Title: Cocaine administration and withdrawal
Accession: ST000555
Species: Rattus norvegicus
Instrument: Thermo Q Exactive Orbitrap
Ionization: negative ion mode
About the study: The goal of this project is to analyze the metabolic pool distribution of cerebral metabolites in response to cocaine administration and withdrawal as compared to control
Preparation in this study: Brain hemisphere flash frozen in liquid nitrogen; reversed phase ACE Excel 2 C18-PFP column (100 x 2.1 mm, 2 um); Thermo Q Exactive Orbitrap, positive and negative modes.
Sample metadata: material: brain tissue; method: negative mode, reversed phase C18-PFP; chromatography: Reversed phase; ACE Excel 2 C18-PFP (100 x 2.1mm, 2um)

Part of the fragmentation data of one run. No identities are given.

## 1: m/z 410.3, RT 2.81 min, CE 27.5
128.0|206 / 145.9|23 / 219.1|89 / 220.1|20 / 263.1|475 / 264.1|53 /
281.1|898 / 282.1|181 / 348.1|25 / 366.3|100 / 391.0|54 / 392.2|1000 /
393.2|188 / 401.1|27

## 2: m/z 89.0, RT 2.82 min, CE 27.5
87.9|45 / 88.9|1000

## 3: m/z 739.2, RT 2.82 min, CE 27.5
515.3|40 / 637.0|67 / 646.0|108 / 666.4|36 / 698.9|155 / 699.6|186 /
708.1|965 / 708.9|165 / 710.3|93 / 711.4|49 / 717.1|130 / 721.2|1000 /
721.9|195 / 729.9|639

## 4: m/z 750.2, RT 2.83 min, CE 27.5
635.0|146 / 636.0|51 / 656.9|89 / 666.5|58 / 688.3|66 / 710.2|117 /
719.1|815 / 719.9|163 / 728.1|1000 / 728.9|202 / 731.4|131 / 732.2|100 /
740.9|209 / 741.5|98

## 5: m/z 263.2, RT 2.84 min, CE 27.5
98.0|1000 / 115.0|79 / 115.9|529 / 117.0|58 / 142.0|206 / 178.0|193 /
179.1|175 / 187.9|74 / 192.1|101 / 192.9|52 / 219.1|99 / 232.1|73 /
244.1|117 / 245.1|119

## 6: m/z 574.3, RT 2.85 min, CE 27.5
352.3|1000

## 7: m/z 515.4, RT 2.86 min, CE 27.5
226.2|256 / 237.1|284 / 402.2|442 / 470.1|520 / 471.2|1000 / 472.1|656 /
473.1|219 / 484.0|179 / 492.6|280 / 493.5|266 / 496.0|554 / 497.3|581 /
498.0|404 / 505.5|281

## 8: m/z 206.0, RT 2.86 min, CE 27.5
162.0|1000

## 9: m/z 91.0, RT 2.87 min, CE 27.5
58.9|59 / 71.0|81 / 89.0|49 / 91.0|1000

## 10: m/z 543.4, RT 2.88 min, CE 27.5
498.3|68 / 499.1|84 / 500.2|131 / 502.8|259 / 524.2|163 / 525.1|156 /
526.2|181 / 527.1|245 / 530.4|78 / 531.4|1000 / 532.3|228 / 533.2|83 /
535.5|713 / 536.2|51

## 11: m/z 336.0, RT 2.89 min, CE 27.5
256.0|1000 / 257.1|168

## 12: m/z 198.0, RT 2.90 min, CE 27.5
181.1|1000

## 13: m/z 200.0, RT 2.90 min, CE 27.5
71.9|21 / 181.1|24 / 182.0|313 / 183.0|1000

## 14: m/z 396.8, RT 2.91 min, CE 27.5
181.1|22 / 198.1|1000

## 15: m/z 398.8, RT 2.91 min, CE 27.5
198.0|1000 / 199.0|781 / 200.0|178

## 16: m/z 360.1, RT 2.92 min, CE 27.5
198.0|220 / 240.1|23 / 270.0|1000 / 282.1|21 / 300.0|49 / 312.0|509 /
342.0|42

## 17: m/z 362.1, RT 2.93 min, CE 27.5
198.0|66 / 199.1|102 / 200.1|259 / 242.0|35 / 270.0|189 / 271.0|587 /
272.0|1000 / 301.1|33 / 302.1|65 / 312.2|45 / 313.0|370 / 314.0|634 /
343.0|39 / 344.1|51

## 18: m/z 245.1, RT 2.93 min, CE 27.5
201.2|1000

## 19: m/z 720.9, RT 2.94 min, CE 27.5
270.0|225 / 294.1|29 / 312.1|111 / 360.0|1000

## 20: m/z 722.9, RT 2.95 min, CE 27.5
270.0|209 / 271.0|77 / 294.1|21 / 312.1|83 / 313.1|30 / 360.0|1000 /
361.0|374

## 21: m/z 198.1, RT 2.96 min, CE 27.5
180.9|1000 / 182.0|53

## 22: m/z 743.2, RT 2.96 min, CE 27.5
270.0|54 / 292.1|42 / 312.1|21 / 360.1|47 / 419.1|22 / 491.1|77 /
563.1|183 / 581.1|415 / 582.1|58 / 653.0|1000 / 654.1|80

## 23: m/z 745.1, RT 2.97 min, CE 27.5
360.1|50 / 384.1|62 / 456.1|32 / 486.1|50 / 493.1|46 / 546.1|36 /
564.3|82 / 565.0|141 / 581.1|30 / 582.2|165 / 583.1|353 / 653.4|129 /
654.2|601 / 655.1|1000

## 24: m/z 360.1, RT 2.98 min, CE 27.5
198.0|215 / 270.0|1000 / 282.1|20 / 300.1|55 / 312.1|364 / 324.1|67 /
342.1|78

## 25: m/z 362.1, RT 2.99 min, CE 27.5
198.0|45 / 199.0|76 / 200.1|247 / 270.0|164 / 271.1|496 / 272.1|1000 /
301.1|37 / 302.1|60 / 313.1|207 / 314.1|393 / 325.2|55 / 326.1|90 /
343.0|63 / 344.1|85

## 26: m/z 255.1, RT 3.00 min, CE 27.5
211.2|47 / 212.0|239 / 213.1|30 / 240.0|1000 / 241.1|158 / 255.1|102

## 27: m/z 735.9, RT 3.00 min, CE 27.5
269.9|205 / 282.0|21 / 294.1|22 / 312.1|94 / 360.1|1000 / 624.8|61 /
625.4|20

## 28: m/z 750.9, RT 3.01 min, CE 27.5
255.1|345 / 375.2|1000 / 631.1|21

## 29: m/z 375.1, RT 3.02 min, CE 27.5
241.2|34 / 255.0|1000

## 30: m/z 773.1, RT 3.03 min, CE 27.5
397.1|287 / 457.2|117 / 533.2|169 / 535.3|53 / 593.0|20 / 652.7|167 /
653.3|1000 / 655.3|41

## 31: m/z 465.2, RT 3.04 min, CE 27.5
190.0|118 / 191.0|45 / 192.0|78 / 271.0|134 / 272.0|1000 / 273.1|97

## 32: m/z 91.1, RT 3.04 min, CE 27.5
59.0|62 / 71.0|88 / 88.9|49 / 90.9|1000

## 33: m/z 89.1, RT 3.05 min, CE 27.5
88.9|1000

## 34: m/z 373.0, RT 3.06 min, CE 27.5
241.1|1000 / 243.1|84 / 255.1|896 / 256.4|20 / 257.1|199 / 258.1|26 /
283.2|120 / 285.1|82 / 298.6|22 / 327.2|36 / 328.2|30 / 343.1|28 /
354.0|29 / 355.0|86

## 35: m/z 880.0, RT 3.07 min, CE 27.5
821.2|20 / 836.2|184 / 837.1|33 / 843.2|112 / 844.1|26 / 849.1|49 /
858.3|1000 / 865.2|150 / 866.1|28

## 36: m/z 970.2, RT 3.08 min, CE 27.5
349.3|54 / 737.1|276 / 737.9|54 / 745.9|72 / 776.9|52 / 777.5|70 /
786.1|390 / 787.0|66 / 952.2|1000 / 953.0|386 / 960.8|25

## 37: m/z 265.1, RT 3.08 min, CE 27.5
151.9|29 / 193.2|24 / 194.0|1000 / 195.0|104 / 205.9|123 / 223.1|41 /
237.0|29

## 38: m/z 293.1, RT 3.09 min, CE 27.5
249.0|1000 / 250.1|141

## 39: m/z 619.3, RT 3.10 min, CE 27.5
208.2|163 / 211.1|165 / 226.2|169 / 307.8|56 / 409.3|217 / 448.3|108 /
454.3|68 / 504.3|170 / 505.4|115 / 575.3|1000 / 576.5|289 / 587.1|62 /
601.3|196 / 602.2|70

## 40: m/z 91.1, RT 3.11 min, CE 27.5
59.0|58 / 70.9|134 / 89.0|27 / 91.0|1000

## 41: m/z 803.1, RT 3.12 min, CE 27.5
692.0|1000 / 692.8|334 / 785.0|23

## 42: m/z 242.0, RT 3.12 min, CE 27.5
225.0|1000

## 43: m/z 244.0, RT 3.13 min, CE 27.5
226.2|97 / 226.9|1000

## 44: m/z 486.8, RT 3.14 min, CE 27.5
225.0|60 / 227.0|45 / 242.0|1000 / 243.0|166 / 243.9|760

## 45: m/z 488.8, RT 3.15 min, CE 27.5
225.0|39 / 225.9|21 / 226.9|64 / 242.0|587 / 243.0|646 / 243.9|1000 /
244.9|581

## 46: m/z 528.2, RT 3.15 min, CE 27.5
244.0|27 / 300.2|52 / 334.2|273 / 335.2|55 / 366.1|1000 / 367.2|142 /
390.3|32 / 509.0|169 / 510.0|62

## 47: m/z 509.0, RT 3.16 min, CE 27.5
225.0|181 / 226.0|37 / 226.9|150 / 241.9|1000 / 243.1|189 / 244.0|855 /
245.0|73 / 263.0|24

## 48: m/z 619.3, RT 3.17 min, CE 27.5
208.1|216 / 210.9|170 / 226.1|258 / 227.2|47 / 307.9|54 / 375.2|90 /
376.2|64 / 409.3|137 / 504.4|131 / 575.4|1000 / 576.5|325 / 599.7|36 /
600.5|66 / 601.2|54

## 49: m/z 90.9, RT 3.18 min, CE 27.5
58.9|48 / 70.9|63 / 89.0|30 / 90.9|1000

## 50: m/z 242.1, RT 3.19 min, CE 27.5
223.2|32 / 224.9|1000 / 225.9|80

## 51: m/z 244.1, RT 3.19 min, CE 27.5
199.0|32 / 225.2|47 / 226.1|128 / 226.9|1000 / 227.9|85

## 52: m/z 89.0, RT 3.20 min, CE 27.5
88.0|41 / 89.0|1000

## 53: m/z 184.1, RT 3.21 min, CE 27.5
56.9|78 / 69.0|102 / 89.1|409 / 96.9|88 / 101.1|110 / 112.9|193 /
126.3|79 / 139.0|1000 / 140.0|124 / 140.9|265 / 154.5|79 / 165.0|839 /
166.1|274 / 167.1|104

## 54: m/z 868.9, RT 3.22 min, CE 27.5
718.5|455 / 734.9|540 / 742.8|825 / 757.2|430 / 758.2|780 / 799.3|487 /
805.7|534 / 828.2|656 / 837.5|940 / 845.7|1000 / 847.4|563 / 849.3|882 /
849.9|655 / 851.2|445

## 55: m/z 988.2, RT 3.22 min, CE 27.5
744.5|34 / 765.9|254 / 766.7|131 / 855.5|43 / 876.3|90 / 877.2|1000 /
943.7|53 / 944.5|22 / 956.1|36 / 965.4|30 / 966.1|41 / 968.8|44 /
969.7|45 / 970.4|45

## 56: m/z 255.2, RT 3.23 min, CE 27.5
181.2|165 / 184.7|242 / 186.9|178 / 192.1|433 / 210.2|406 / 211.3|280 /
224.4|176 / 226.2|299 / 227.4|155 / 236.0|206 / 236.9|1000 / 238.0|346 /
240.2|197 / 255.2|804

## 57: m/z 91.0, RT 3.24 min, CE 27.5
59.0|66 / 70.9|68 / 89.0|46 / 91.0|1000

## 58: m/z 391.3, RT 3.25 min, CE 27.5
229.1|48 / 271.1|101 / 301.1|1000 / 302.3|24 / 313.3|31 / 328.2|25 /
331.3|247 / 346.1|28 / 355.2|36 / 372.0|46 / 373.2|129 / 374.0|30

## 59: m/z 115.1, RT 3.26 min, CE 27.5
71.0|38 / 115.0|1000

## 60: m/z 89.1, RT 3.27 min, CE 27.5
87.9|49 / 89.0|1000

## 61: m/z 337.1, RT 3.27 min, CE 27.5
293.1|1000 / 294.1|73

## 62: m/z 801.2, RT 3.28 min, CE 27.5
668.0|41 / 681.0|26 / 689.8|1000 / 690.5|752 / 778.8|20

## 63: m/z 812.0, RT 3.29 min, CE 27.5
679.1|176 / 701.0|1000 / 701.9|90 / 767.3|27 / 788.6|34 / 790.0|24

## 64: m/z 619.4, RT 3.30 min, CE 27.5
208.1|357 / 211.2|189 / 226.0|210 / 409.5|116 / 431.4|105 / 574.6|197 /
575.4|1000 / 576.5|338 / 583.3|107 / 590.3|115 / 600.3|106 / 601.2|301 /
602.1|222 / 603.0|130

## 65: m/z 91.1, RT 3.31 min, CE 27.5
58.9|59 / 70.9|58 / 89.0|34 / 90.9|1000

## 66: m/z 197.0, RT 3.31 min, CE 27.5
124.9|1000 / 125.9|58 / 153.1|117 / 154.0|117 / 164.3|37 / 165.0|295 /
179.0|44 / 180.9|200 / 182.3|21

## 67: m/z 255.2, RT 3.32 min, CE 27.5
73.9|30 / 112.9|27 / 131.0|61 / 180.2|84 / 210.4|180 / 211.0|1000 /
212.1|65 / 213.4|33 / 234.1|33 / 236.0|35 / 237.0|167 / 238.0|52 /
253.1|43 / 255.4|161

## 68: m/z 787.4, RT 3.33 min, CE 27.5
673.1|28 / 676.3|50 / 693.2|39 / 694.7|40 / 700.2|33 / 736.7|74 /
743.0|678 / 743.6|276 / 756.7|33 / 763.1|31 / 769.4|159 / 770.2|136 /
775.3|1000 / 776.1|408

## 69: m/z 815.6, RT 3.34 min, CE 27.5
595.0|20 / 699.0|57 / 699.9|28 / 708.2|138 / 789.1|29 / 797.8|985 /
798.6|1000 / 806.5|424 / 807.6|40

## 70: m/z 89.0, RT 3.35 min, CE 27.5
87.9|47 / 89.0|1000

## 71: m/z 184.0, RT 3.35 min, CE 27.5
68.9|142 / 89.1|600 / 92.2|94 / 101.1|198 / 109.1|74 / 125.0|189 /
139.1|1000 / 140.1|333 / 141.1|150 / 143.0|109 / 152.9|112 / 165.0|1000 /
166.1|126 / 167.0|99

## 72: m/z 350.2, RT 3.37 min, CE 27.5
211.1|123 / 245.2|193 / 263.1|1000 / 264.2|35

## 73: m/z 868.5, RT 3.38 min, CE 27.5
482.4|290 / 787.6|473 / 795.2|398 / 796.0|441 / 808.7|331 / 816.3|314 /
830.6|224 / 831.3|188 / 837.1|247 / 838.0|391 / 845.6|1000 / 846.6|895 /
853.1|229 / 858.4|285

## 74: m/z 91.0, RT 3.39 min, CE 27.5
58.9|48 / 70.9|85 / 89.0|31 / 90.9|1000

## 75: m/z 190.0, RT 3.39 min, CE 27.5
146.0|36 / 147.0|1000 / 148.1|75 / 175.0|141 / 190.0|428

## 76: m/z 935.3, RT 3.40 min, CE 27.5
539.3|1000 / 540.3|302 / 557.2|145 / 619.3|400 / 620.3|193 / 637.2|917 /
638.3|252 / 863.5|136 / 904.8|100 / 911.3|131 / 913.7|101 / 916.9|372 /
917.7|420 / 925.9|449

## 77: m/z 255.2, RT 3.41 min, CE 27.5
85.1|28 / 124.0|54 / 152.9|44 / 154.1|233 / 155.0|49 / 193.1|908 /
194.1|217 / 210.0|48 / 211.1|110 / 212.0|60 / 236.6|51 / 237.2|1000 /
238.2|249 / 255.2|55

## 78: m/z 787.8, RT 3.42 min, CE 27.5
728.4|41 / 769.6|89 / 770.5|31 / 778.6|1000 / 779.6|183

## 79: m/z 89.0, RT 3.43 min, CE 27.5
88.1|68 / 89.0|1000

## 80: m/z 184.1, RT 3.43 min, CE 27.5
68.8|125 / 89.0|474 / 100.9|76 / 110.8|89 / 121.2|76 / 135.0|130 /
139.0|783 / 140.0|115 / 141.1|251 / 152.9|184 / 155.2|68 / 165.1|1000 /
166.2|131 / 167.2|195

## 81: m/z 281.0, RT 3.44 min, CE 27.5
219.2|23 / 263.0|1000

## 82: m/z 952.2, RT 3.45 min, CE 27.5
844.5|32 / 898.3|62 / 907.1|249 / 908.0|37 / 913.0|132 / 913.7|197 /
919.2|96 / 922.1|833 / 922.9|232 / 928.1|1000 / 928.9|221 / 934.2|118 /
936.9|563 / 937.6|305

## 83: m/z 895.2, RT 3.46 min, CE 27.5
841.1|66 / 850.1|248 / 851.1|39 / 856.1|303 / 856.9|65 / 862.2|74 /
865.0|611 / 865.6|571 / 871.1|1000 / 871.9|185 / 876.9|45 / 877.6|90 /
879.9|730 / 880.5|550

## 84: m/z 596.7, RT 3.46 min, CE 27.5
560.6|21 / 566.6|158 / 570.6|57 / 571.2|24 / 576.6|1000 / 580.6|334 /
586.4|497

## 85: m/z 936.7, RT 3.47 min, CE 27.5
826.7|27 / 905.8|1000 / 912.7|26

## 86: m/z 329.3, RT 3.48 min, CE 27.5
253.1|62 / 271.2|1000 / 272.3|184 / 285.2|48 / 311.3|297 / 312.3|72

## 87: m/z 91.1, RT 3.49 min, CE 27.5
59.0|65 / 70.9|91 / 89.0|40 / 91.0|1000

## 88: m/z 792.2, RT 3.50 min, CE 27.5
699.5|148 / 704.8|80 / 706.1|45 / 717.5|32 / 742.1|25 / 747.9|958 /
749.4|21 / 754.2|48 / 768.5|52 / 774.2|410 / 775.1|121 / 779.9|1000 /
780.5|911 / 782.3|63

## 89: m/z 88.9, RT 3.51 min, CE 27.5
88.0|69 / 89.0|1000

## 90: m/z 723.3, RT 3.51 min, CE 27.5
667.1|22 / 689.0|41 / 696.7|78 / 702.9|32 / 703.5|114 / 704.2|21 /
707.2|29 / 707.9|1000 / 709.7|24 / 710.9|38 / 712.2|77

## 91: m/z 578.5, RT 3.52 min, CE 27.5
473.8|40 / 477.8|57 / 483.8|199 / 562.7|158 / 566.1|1000 / 569.4|172
